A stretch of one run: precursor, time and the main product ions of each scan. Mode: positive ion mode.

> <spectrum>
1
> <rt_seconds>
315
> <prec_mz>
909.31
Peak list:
553.275  25 | 580.256  26 | 599.145  30 | 613.180  814 | 614.307  115 | 627.280  23
628.392  201 | 629.240  999 | 630.169  576 | 631.148  404 | 632.153  51 | 891.243  430
//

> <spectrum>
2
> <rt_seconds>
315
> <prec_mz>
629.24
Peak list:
497.264  20 | 523.243  21 | 525.249  83 | 526.196  47 | 553.173  21 | 568.073  228
569.167  589 | 570.140  179 | 579.246  26 | 580.241  136 | 585.248  46 | 586.237  43
587.221  22 | 597.208  41 | 598.210  40 | 601.174  999 | 602.200  527 | 611.277  24
612.254  23
//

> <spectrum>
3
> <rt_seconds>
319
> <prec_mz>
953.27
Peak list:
557.279  22 | 588.290  55 | 615.273  75 | 619.196  25 | 629.168  64 | 643.148  806
644.221  52 | 647.156  97 | 657.141  97 | 673.302  27 | 674.336  118 | 675.197  999
676.191  39 | 835.365  48 | 921.223  141 | 925.322  43
//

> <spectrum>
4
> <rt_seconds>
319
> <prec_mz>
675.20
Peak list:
529.160  184 | 557.274  241 | 560.234  169 | 587.098  175 | 588.257  306 | 601.090  44
603.472  56 | 615.198  433 | 616.279  50 | 619.266  234 | 629.194  470 | 643.175  999
647.130  581 | 648.108  24 | 657.125  216
//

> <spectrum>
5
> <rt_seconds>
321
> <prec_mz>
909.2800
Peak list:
553.245  24 | 613.227  624 | 614.236  58 | 627.420  34 | 628.397  177 | 629.198  999
630.248  600 | 631.183  391 | 632.140  32 | 891.242  310
//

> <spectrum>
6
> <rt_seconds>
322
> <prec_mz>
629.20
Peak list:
525.276  68 | 526.246  30 | 553.179  21 | 568.221  188 | 569.203  534 | 570.159  123
579.615  30 | 580.288  87 | 585.160  27 | 586.235  31 | 596.333  23 | 597.231  40
598.205  28 | 601.209  999 | 602.186  493 | 611.126  23 | 612.141  28
//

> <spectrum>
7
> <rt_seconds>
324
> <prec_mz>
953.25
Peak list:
557.227  22 | 588.335  36 | 615.153  60 | 629.328  45 | 643.185  622 | 644.256  26
647.218  52 | 657.181  70 | 675.095  999 | 835.360  41 | 921.362  118 | 925.327  28
//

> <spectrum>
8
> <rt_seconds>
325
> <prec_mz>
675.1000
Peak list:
529.268  154 | 539.183  32 | 555.292  55 | 557.207  293 | 560.157  209 | 587.174  140
588.355  322 | 597.284  29 | 598.215  32 | 601.119  22 | 603.399  42 | 615.189  616
616.306  75 | 619.262  289 | 629.232  464 | 631.388  27 | 642.580  44 | 643.227  999
647.182  613 | 657.241  244
//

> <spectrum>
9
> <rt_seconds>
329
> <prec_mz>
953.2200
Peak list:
557.289  26 | 587.226  21 | 588.283  37 | 615.261  65 | 619.232  20 | 629.232  38
643.133  600 | 647.298  65 | 657.143  74 | 675.108  999 | 835.430  53 | 921.211  118
925.426  31
//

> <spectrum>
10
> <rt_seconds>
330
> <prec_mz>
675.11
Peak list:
529.283  180 | 555.257  29 | 557.215  251 | 560.172  128 | 587.175  159 | 588.247  304
598.175  24 | 601.214  24 | 603.406  36 | 615.142  402 | 616.222  51 | 619.202  190
629.181  387 | 631.266  23 | 643.176  999 | 647.191  561 | 657.250  216
//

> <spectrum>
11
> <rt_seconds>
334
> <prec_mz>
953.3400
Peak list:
557.246  37 | 588.261  39 | 615.257  57 | 629.290  48 | 643.159  704 | 644.228  61
647.254  64 | 657.238  107 | 675.107  999 | 676.177  56 | 835.383  45 | 921.241  121
925.425  37 | 935.232  27
//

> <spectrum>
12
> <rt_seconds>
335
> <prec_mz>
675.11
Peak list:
529.244  162 | 530.186  24 | 539.151  25 | 557.184  285 | 560.226  160 | 587.174  140
588.248  258 | 597.320  40 | 598.312  24 | 601.156  38 | 603.254  63 | 615.193  454
616.359  81 | 619.212  272 | 629.279  464 | 642.173  24 | 643.134  999 | 644.206  59
646.637  30 | 647.247  568 | 648.234  32 | 657.234  267
//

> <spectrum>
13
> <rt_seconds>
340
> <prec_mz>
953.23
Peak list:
557.221  23 | 560.292  27 | 588.386  38 | 615.240  63 | 619.320  31 | 629.363  44
643.157  615 | 644.203  27 | 647.266  60 | 657.259  140 | 675.129  999 | 676.334  27
835.441  40 | 921.192  110 | 925.400  30 | 935.120  31
//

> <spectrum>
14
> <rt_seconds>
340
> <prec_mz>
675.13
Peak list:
529.326  158 | 539.321  34 | 555.242  38 | 557.246  279 | 560.290  158 | 587.235  133
588.304  215 | 597.212  22 | 598.136  34 | 603.305  71 | 615.215  383 | 616.149  53
619.287  170 | 629.242  337 | 642.237  44 | 643.163  999 | 644.301  21 | 647.081  433
657.251  324
//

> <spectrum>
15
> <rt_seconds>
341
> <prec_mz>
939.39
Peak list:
557.132  55 | 574.175  72 | 589.153  85 | 601.242  54 | 616.357  179 | 617.167  319
618.244  91 | 627.161  182 | 628.166  125 | 629.222  165 | 633.131  60 | 643.182  231
644.234  85 | 658.062  70 | 659.169  233 | 660.320  218 | 661.152  999 | 662.118  306
867.359  97 | 895.235  181 | 905.149  54 | 907.372  64
//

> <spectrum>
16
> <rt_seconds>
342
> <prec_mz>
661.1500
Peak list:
530.259  63 | 557.170  220 | 571.250  79 | 573.191  93 | 574.234  233 | 575.223  67
589.189  176 | 590.223  69 | 600.226  87 | 601.185  328 | 602.186  93 | 605.298  78
615.185  220 | 616.411  183 | 617.219  999 | 618.242  260 | 628.149  129 | 629.280  180
633.203  282 | 634.201  65 | 643.175  308 | 644.280  120
//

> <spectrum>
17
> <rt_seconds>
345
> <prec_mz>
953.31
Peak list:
557.198  32 | 560.219  21 | 588.330  28 | 615.198  63 | 629.223  47 | 643.180  679
644.260  50 | 647.124  59 | 657.216  136 | 674.018  57 | 675.155  999 | 676.238  70
835.287  56 | 921.223  129 | 925.261  36 | 935.162  35
//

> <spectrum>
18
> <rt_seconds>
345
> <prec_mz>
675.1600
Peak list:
529.183  89 | 539.259  28 | 557.230  226 | 560.220  100 | 587.118  142 | 588.258  231
589.341  26 | 598.174  24 | 601.096  22 | 603.343  40 | 615.202  332 | 616.178  76
619.170  159 | 629.291  320 | 642.256  31 | 643.167  999 | 644.166  38 | 646.623  47
647.273  335 | 657.174  257
//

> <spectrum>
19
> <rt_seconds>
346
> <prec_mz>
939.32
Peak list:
530.313  36 | 557.164  76 | 574.239  54 | 589.203  75 | 601.170  35 | 615.169  62
616.173  135 | 617.155  418 | 618.120  73 | 627.205  140 | 628.236  81 | 629.287  97
633.168  60 | 643.122  257 | 644.283  99 | 659.209  132 | 660.286  165 | 661.158  999
662.238  228 | 867.354  126 | 895.253  260 | 907.300  44
//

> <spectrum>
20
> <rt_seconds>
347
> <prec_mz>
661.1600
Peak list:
529.155  58 | 530.211  64 | 557.248  187 | 558.308  50 | 561.264  46 | 571.265  59
573.180  101 | 574.231  199 | 575.313  44 | 589.170  144 | 600.354  45 | 601.253  216
605.343  67 | 615.229  177 | 617.054  999 | 618.126  118 | 628.144  66 | 629.122  98
633.218  231 | 642.625  56 | 643.254  308 | 644.172  73
//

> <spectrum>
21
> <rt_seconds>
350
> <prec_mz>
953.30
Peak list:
557.154  34 | 588.252  32 | 615.268  65 | 619.252  24 | 629.138  66 | 643.153  581
644.284  63 | 647.194  40 | 657.152  125 | 673.595  21 | 675.138  999 | 676.217  62
835.382  47 | 921.299  121 | 925.392  41 | 935.499  24
//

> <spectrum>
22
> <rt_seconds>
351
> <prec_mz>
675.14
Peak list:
529.241  184 | 555.140  41 | 557.300  322 | 560.267  166 | 587.170  202 | 588.300  311
589.242  23 | 598.574  31 | 601.248  23 | 603.183  52 | 615.193  410 | 616.160  79
619.167  136 | 620.303  29 | 629.230  453 | 642.153  28 | 643.192  999 | 644.124  57
647.239  536 | 648.269  25 | 657.133  401 | 660.291  34
//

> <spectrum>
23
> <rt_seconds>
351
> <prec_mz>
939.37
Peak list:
530.185  37 | 557.174  67 | 574.091  89 | 589.202  65 | 615.113  71 | 616.269  170
617.225  412 | 618.173  79 | 627.170  97 | 628.179  52 | 629.186  146 | 633.181  58
643.189  284 | 644.185  62 | 659.273  101 | 660.446  199 | 661.159  999 | 662.250  239
867.389  122 | 895.269  243 | 896.339  48 | 907.339  41
//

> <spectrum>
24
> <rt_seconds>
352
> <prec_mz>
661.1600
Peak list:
530.190  84 | 546.149  47 | 557.234  172 | 558.300  47 | 561.289  54 | 571.287  107
573.256  101 | 574.230  192 | 589.217  201 | 600.374  49 | 601.251  168 | 602.279  59
605.183  98 | 615.247  201 | 616.583  151 | 617.186  999 | 618.205  184 | 629.279  67
633.151  222 | 634.261  56 | 643.151  337 | 644.226  77
//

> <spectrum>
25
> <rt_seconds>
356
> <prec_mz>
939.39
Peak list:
557.210  73 | 574.249  59 | 588.176  57 | 589.130  86 | 601.052  42 | 615.224  66
616.177  144 | 617.130  436 | 618.208  90 | 627.209  79 | 628.218  45 | 629.225  55
633.283  51 | 643.165  266 | 644.238  95 | 659.185  65 | 660.393  137 | 661.141  999
662.180  270 | 867.409  117 | 868.439  43 | 895.238  270
//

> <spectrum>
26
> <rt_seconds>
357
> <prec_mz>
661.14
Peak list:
529.214  50 | 530.269  87 | 557.146  199 | 561.241  47 | 571.260  42 | 573.418  135
574.190  146 | 575.237  47 | 589.140  177 | 600.410  53 | 601.148  206 | 602.240  56
605.244  85 | 615.160  187 | 616.276  125 | 617.193  999 | 618.188  209 | 629.318  46
633.048  180 | 634.159  44 | 643.141  365 | 644.273  67
//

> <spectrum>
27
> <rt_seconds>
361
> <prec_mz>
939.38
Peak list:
530.263  56 | 557.202  84 | 574.245  58 | 588.132  60 | 589.187  96 | 615.212  80
616.339  234 | 617.160  466 | 618.161  98 | 627.172  86 | 628.171  48 | 629.217  58
633.191  57 | 643.177  342 | 644.171  94 | 659.188  61 | 660.382  168 | 661.135  999
662.109  310 | 867.374  149 | 895.279  338 | 896.356  54
//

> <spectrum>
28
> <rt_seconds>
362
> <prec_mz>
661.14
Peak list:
502.273  41 | 529.174  43 | 530.240  80 | 557.226  194 | 558.258  53 | 571.232  49
573.205  89 | 574.212  171 | 589.120  165 | 590.198  59 | 600.243  63 | 601.182  239
602.244  53 | 605.156  105 | 615.149  265 | 616.380  142 | 617.148  999 | 618.234  243
633.112  162 | 634.226  56 | 643.183  433 | 644.242  99
//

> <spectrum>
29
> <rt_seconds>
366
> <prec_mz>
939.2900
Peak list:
530.213  59 | 557.179  73 | 574.217  56 | 588.275  51 | 589.227  80 | 601.155  47
615.185  100 | 616.164  149 | 617.133  504 | 618.216  79 | 627.214  84 | 629.170  55
633.172  58 | 643.141  296 | 644.206  63 | 659.261  67 | 660.361  150 | 661.153  999
662.154  203 | 835.291  38 | 867.393  137 | 895.241  320
//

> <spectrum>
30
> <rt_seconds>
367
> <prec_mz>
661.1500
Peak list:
502.180  80 | 529.322  37 | 530.288  69 | 546.250  45 | 557.258  178 | 558.251  37
561.198  68 | 571.296  60 | 573.179  57 | 574.186  201 | 589.200  195 | 600.500  39
601.283  228 | 605.192  93 | 615.154  259 | 616.207  57 | 617.155  999 | 618.210  149
629.179  61 | 633.083  242 | 643.173  338 | 644.276  61
//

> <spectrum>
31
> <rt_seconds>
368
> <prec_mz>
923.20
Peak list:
567.123  39 | 595.022  83 | 596.060  34 | 599.317  36 | 613.206  28 | 625.219  22
627.134  999 | 628.183  111 | 643.140  648 | 644.291  499 | 645.205  703 | 646.174  102
877.353  28 | 895.388  34 | 905.149  396
//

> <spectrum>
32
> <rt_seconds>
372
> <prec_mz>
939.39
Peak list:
530.315  46 | 557.133  55 | 574.232  57 | 588.181  57 | 589.179  87 | 615.284  78
616.257  165 | 617.205  473 | 618.145  119 | 627.253  81 | 628.317  50 | 629.252  49
633.173  54 | 643.141  265 | 644.242  94 | 659.316  85 | 660.453  125 | 661.149  999
662.216  301 | 867.436  106 | 895.316  262 | 896.385  47
//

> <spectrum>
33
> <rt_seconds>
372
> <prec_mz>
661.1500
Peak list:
529.397  38 | 530.326  71 | 557.245  170 | 558.239  60 | 561.165  56 | 571.219  79
573.181  107 | 574.222  235 | 575.227  46 | 589.243  159 | 590.342  42 | 601.221  188
602.245  50 | 605.295  53 | 615.188  245 | 617.068  999 | 618.180  261 | 629.246  34
633.094  185 | 634.058  35 | 643.122  327 | 644.219  89
//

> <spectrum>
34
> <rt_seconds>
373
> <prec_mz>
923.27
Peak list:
567.174  33 | 595.205  94 | 596.132  26 | 599.133  58 | 627.191  999 | 628.209  152
643.152  519 | 644.165  295 | 645.135  910 | 646.219  180 | 877.404  35 | 895.422  67
905.154  582
//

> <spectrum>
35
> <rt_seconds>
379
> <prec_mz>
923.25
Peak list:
567.254  28 | 595.198  59 | 599.187  63 | 600.427  20 | 613.250  38 | 617.260  22
625.266  20 | 627.205  999 | 628.271  136 | 643.120  382 | 644.327  346 | 645.192  891
646.163  215 | 877.502  41 | 895.506  73 | 905.177  730
//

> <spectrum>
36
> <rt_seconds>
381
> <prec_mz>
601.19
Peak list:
167.136  90 | 207.240  66 | 209.091  100 | 221.139  65 | 233.161  91 | 235.045  54
244.997  53 | 261.256  54 | 287.185  57 | 293.143  54 | 298.273  65 | 299.324  91
335.307  70 | 357.300  56 | 361.211  58 | 491.217  86 | 525.282  75 | 526.309  64
547.398  63 | 564.865  57 | 565.471  557 | 583.292  999
//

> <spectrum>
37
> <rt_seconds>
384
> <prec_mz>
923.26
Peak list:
567.164  41 | 595.174  38 | 599.233  91 | 613.200  47 | 616.315  26 | 627.158  911
628.227  131 | 643.141  350 | 644.218  238 | 645.194  999 | 646.271  180 | 877.489  55
895.416  95 | 905.225  848
//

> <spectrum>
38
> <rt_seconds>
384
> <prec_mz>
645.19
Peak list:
539.169  24 | 541.191  25 | 567.132  110 | 567.912  27 | 571.181  31 | 584.208  41
585.146  93 | 594.095  43 | 595.129  58 | 599.111  357 | 600.288  72 | 613.201  101
616.238  334 | 617.199  261 | 618.268  43 | 627.107  999 | 628.190  140
//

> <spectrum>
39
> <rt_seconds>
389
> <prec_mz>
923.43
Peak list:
567.183  37 | 568.218  25 | 595.126  68 | 599.181  67 | 600.121  21 | 613.237  42
617.190  30 | 627.136  868 | 628.164  192 | 643.170  234 | 644.201  176 | 645.187  999
646.179  300 | 877.414  55 | 895.262  117 | 896.356  22 | 905.176  912 | 906.254  31
//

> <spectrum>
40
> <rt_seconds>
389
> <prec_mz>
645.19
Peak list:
523.216  22 | 539.267  27 | 540.182  37 | 567.208  83 | 568.247  26 | 571.252  35
584.217  73 | 585.186  106 | 586.181  29 | 594.217  53 | 595.204  67 | 596.258  25
599.180  413 | 600.225  106 | 613.059  115 | 616.109  224 | 617.152  315 | 618.202  99
627.126  999 | 628.244  314
//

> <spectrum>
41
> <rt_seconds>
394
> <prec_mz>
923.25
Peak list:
567.123  33 | 595.173  61 | 599.218  65 | 600.237  29 | 613.155  54 | 617.362  22
627.186  828 | 628.190  83 | 643.184  258 | 644.247  201 | 645.191  999 | 646.200  169
877.480  70 | 895.452  73 | 905.173  837
//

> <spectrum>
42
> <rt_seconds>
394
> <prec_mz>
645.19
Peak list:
539.331  32 | 540.322  30 | 557.186  23 | 567.237  70 | 568.203  22 | 571.291  48
584.215  45 | 585.289  101 | 586.141  31 | 594.179  58 | 595.164  72 | 599.192  403
600.200  95 | 612.703  58 | 613.365  70 | 616.142  220 | 617.253  212 | 627.098  999
628.136  176
//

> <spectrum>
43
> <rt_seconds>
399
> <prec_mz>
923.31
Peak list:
567.253  34 | 595.217  51 | 599.227  55 | 613.176  36 | 617.158  26 | 627.146  831
628.216  102 | 643.150  274 | 644.256  281 | 645.173  999 | 646.263  204 | 877.473  34
895.355  107 | 904.583  43 | 905.205  831
//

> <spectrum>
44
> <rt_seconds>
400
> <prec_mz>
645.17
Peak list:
539.123  44 | 567.291  109 | 568.213  30 | 571.208  40 | 584.274  57 | 585.249  139
586.135  40 | 594.102  58 | 595.116  66 | 599.195  507 | 600.245  147 | 612.398  22
613.250  121 | 614.346  31 | 616.194  245 | 617.254  289 | 618.290  37 | 627.157  999
628.220  206
//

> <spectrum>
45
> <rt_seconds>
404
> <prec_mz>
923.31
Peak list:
567.211  23 | 595.217  28 | 599.125  84 | 613.063  52 | 617.169  35 | 625.242  22
627.151  748 | 628.159  94 | 643.230  298 | 644.354  283 | 645.184  999 | 646.232  187
877.486  61 | 895.362  107 | 905.224  920
//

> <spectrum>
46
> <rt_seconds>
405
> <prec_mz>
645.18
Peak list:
539.295  41 | 540.325  24 | 567.145  81 | 568.288  29 | 571.118  58 | 584.156  72
585.149  111 | 586.065  30 | 594.209  40 | 595.241  79 | 596.156  24 | 599.192  513
600.305  100 | 612.122  26 | 613.179  144 | 614.271  26 | 616.132  193 | 617.162  280
618.271  40 | 627.151  999 | 628.220  200
//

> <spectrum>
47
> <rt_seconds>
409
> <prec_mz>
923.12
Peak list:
567.145  27 | 595.309  23 | 599.178  65 | 613.251  46 | 616.321  25 | 617.233  26
625.227  27 | 627.176  842 | 628.354  39 | 643.190  323 | 644.369  299 | 645.197  999
646.169  73 | 877.541  56 | 895.340  118 | 903.970  27 | 905.198  695
//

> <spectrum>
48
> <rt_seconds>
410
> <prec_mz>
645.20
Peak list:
539.293  24 | 540.472  29 | 567.144  86 | 571.303  32 | 584.160  55 | 585.209  102
594.166  35 | 595.197  49 | 599.246  421 | 600.237  23 | 612.072  27 | 613.254  115
616.103  204 | 617.238  217 | 618.166  23 | 627.174  999 | 628.253  49
//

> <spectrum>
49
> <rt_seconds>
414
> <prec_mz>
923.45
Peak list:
567.244  21 | 585.270  22 | 595.046  34 | 599.286  54 | 600.315  28 | 613.107  43
617.164  43 | 625.275  26 | 627.149  819 | 628.224  141 | 643.170  278 | 644.356  316
645.182  999 | 646.163  371 | 877.463  54 | 895.329  96 | 896.462  40 | 904.578  73
905.191  938 | 906.237  49
//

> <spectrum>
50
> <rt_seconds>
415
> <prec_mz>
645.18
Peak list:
539.218  49 | 540.204  40 | 567.109  71 | 568.229  54 | 571.063  28 | 572.179  26
584.181  45 | 585.262  170 | 586.196  52 | 594.056  50 | 595.096  45 | 596.220  31
599.121  488 | 600.188  151 | 612.224  39 | 613.217  141 | 614.186  41 | 616.142  314
617.154  303 | 618.222  47 | 627.157  999 | 628.300  255
//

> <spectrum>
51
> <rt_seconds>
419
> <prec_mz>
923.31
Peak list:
567.159  36 | 595.159  44 | 599.207  88 | 613.244  48 | 617.117  40 | 625.236  46
627.076  851 | 628.147  145 | 643.202  402 | 644.398  348 | 645.193  999 | 646.174  263
877.583  61 | 895.397  142 | 905.170  857
//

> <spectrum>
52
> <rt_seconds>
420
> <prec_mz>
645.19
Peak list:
539.250  44 | 540.289  47 | 557.159  38 | 567.227  127 | 568.141  26 | 571.174  45
584.193  77 | 585.266  165 | 586.248  42 | 595.180  82 | 596.152  40 | 599.216  486
600.241  108 | 612.253  29 | 613.259  115 | 616.180  310 | 617.253  315 | 618.293  70
626.505  90 | 627.309  999 | 628.230  137
//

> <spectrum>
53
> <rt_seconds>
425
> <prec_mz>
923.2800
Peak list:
567.163  31 | 595.167  71 | 599.130  71 | 600.141  30 | 613.097  60 | 616.055  22
625.222  63 | 626.233  74 | 627.218  756 | 628.291  100 | 643.211  343 | 644.152  263
645.174  999 | 646.178  217 | 877.551  40 | 895.378  110 | 904.648  114 | 905.322  745
//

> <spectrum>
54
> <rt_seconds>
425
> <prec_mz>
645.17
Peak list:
539.159  46 | 540.263  53 | 557.103  42 | 567.145  109 | 568.119  22 | 571.033  28
584.208  83 | 585.124  126 | 586.287  49 | 594.152  48 | 595.127  78 | 599.126  506
600.312  110 | 612.273  29 | 613.180  160 | 614.215  31 | 616.144  302 | 617.219  331
618.260  65 | 625.791  33 | 627.115  999 | 628.229  174
//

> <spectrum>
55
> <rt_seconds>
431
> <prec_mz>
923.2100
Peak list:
567.163  50 | 585.243  22 | 595.239  55 | 596.331  20 | 599.252  68 | 613.236  47
617.092  34 | 625.239  57 | 627.096  784 | 628.164  84 | 643.155  430 | 644.178  324
645.182  999 | 646.216  201 | 877.422  55 | 895.373  94 | 903.493  22 | 904.638  66
905.274  653
//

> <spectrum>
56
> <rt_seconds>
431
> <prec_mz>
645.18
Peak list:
540.422  68 | 541.273  68 | 557.306  43 | 567.231  63 | 571.243  67 | 572.240  20
584.257  53 | 585.215  126 | 586.300  34 | 594.287  34 | 595.195  36 | 599.172  336
600.286  100 | 612.273  41 | 613.120  107 | 616.245  366 | 617.198  280 | 618.224  28
627.092  999 | 628.105  189
//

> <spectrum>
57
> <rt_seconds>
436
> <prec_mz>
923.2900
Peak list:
595.153  46 | 599.089  41 | 613.317  36 | 617.106  34 | 625.209  74 | 627.103  758
628.126  95 | 643.204  482 | 644.158  332 | 645.125  999 | 646.222  260 | 877.500  44
894.873  35 | 895.542  57 | 905.180  642
//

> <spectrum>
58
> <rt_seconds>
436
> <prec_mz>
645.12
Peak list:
539.239  78 | 540.220  60 | 541.238  40 | 557.057  50 | 567.231  105 | 568.211  29
571.229  35 | 572.235  47 | 584.174  96 | 585.147  142 | 594.124  75 | 595.257  89
599.220  430 | 600.282  100 | 612.473  58 | 613.211  137 | 616.137  473 | 617.241  409
618.094  86 | 626.257  69 | 627.197  999 | 628.213  200
//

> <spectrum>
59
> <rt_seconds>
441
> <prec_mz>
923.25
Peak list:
567.112  33 | 585.242  27 | 595.195  40 | 599.257  61 | 600.223  20 | 613.168  48
617.177  35 | 625.202  63 | 627.092  792 | 628.254  83 | 643.196  576 | 644.312  519
645.199  999 | 646.246  207 | 861.639  27 | 877.504  46 | 895.320  105 | 905.180  671
//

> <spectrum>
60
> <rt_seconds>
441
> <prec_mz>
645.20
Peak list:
539.188  105 | 540.211  56 | 541.325  32 | 557.287  52 | 567.253  91 | 568.319  56
572.306  34 | 584.249  114 | 585.178  128 | 586.163  48 | 594.232  62 | 595.096  102
599.209  511 | 600.259  127 | 612.207  55 | 613.130  147 | 616.158  557 | 617.203  437
618.195  77 | 626.211  67 | 627.169  999 | 628.179  194
//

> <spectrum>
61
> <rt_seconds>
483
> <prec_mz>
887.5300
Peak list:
554.874  32 | 565.484  22 | 573.294  24 | 575.317  21 | 587.525  23 | 589.342  28
591.254  835 | 592.371  165 | 606.646  31 | 607.310  31 | 608.174  74 | 609.191  999
610.315  207 | 614.082  34 | 692.203  22 | 693.220  36 | 768.388  22 | 854.345  25
868.720  82 | 869.506  232 | 870.519  118 | 885.512  49
//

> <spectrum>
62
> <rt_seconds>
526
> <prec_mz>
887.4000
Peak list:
311.146  134 | 353.136  63 | 531.273  69 | 586.408  108 | 589.229  60 | 591.293  999
592.418  281 | 606.374  115 | 607.170  381 | 608.376  237 | 609.292  710 | 610.204  275
692.173  391 | 768.277  69 | 822.801  57 | 827.373  63 | 829.259  57 | 854.684  125
868.894  190 | 869.642  213 | 870.435  147 | 885.743  108
//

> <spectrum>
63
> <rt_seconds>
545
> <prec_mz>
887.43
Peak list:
297.356  74 | 311.244  308 | 383.758  72 | 459.453  62 | 484.973  80 | 519.478  70
531.384  94 | 580.525  59 | 591.188  999 | 592.172  280 | 606.238  114 | 607.247  561
608.205  204 | 609.197  918 | 610.335  176 | 614.395  59 | 628.326  65 | 692.112  61
827.389  119 | 851.341  63 | 869.370  934 | 870.482  390
//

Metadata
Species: Picocystis sp.
Acquired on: LTQ XL
Preparation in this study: Total lipid extracts of phytoplankton cultures analysed by LC-MS on an LTQ XL in positive ion mode.
Method: LTQ XL, positive mode
Strain: SENEW1
Extract: total lipid extract
Title: Eukaryotic marine phytoplankton cultures total lipid extracts positive mode
